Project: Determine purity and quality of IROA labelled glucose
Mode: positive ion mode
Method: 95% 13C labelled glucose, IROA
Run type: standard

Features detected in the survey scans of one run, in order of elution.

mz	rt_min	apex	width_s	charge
125.964	1.79	4.2e5	3	-
241.027	1.79	3.6e5	4	-
222.157	1.79	2.6e5	29	-
208.993	1.79	2.4e5	2	-
207.018	1.79	1.9e5	2	-
113.031	1.80	6.5e5	4	-
190.045	1.80	4.3e5	4	-
132.517	1.80	4.0e5	55	-
157.990	1.80	3.3e5	4	-
593.158	1.80	2.0e5	5	-
130.068	1.80	5.7e5	3	-
149.045	1.80	4.5e5	129	-
122.036	1.80	3.2e5	4	-
141.020	1.80	2.3e5	3	-
160.057	1.81	7.0e5	4	-
138.075	1.81	4.8e5	4	-
181.556	1.81	2.9e5	2	-
119.062	1.81	3.9e5	4	-
238.000	1.81	2.9e5	3	-
191.010	1.81	2.7e5	3	-
113.986	1.81	2.3e5	23	-
200.173	1.81	2.2e5	6	-
133.064	1.82	3.5e5	2	-
114.966	1.82	2.9e5	27	-
163.035	1.82	2.8e5	7	-
141.128	1.82	2.4e5	13	-
147.065	1.82	1.9e5	5	-
130.982	1.82	1.8e5	5	-
84.045	1.82	1.8e5	3	-
75.036	1.84	2.7e5	40	-
282.013	1.84	2.5e5	11	-
101.070	1.84	2.2e5	6	-
209.153	1.84	2.1e5	1	-
161.003	1.84	1.8e5	6	-
130.068	1.84	5.4e5	2	-
133.064	1.84	4.0e5	3	-
259.108	1.84	3.5e5	2	-
148.084	1.84	2.7e5	5	-
148.060	1.84	2.2e5	5	-
120.533	1.84	2.1e5	6	-
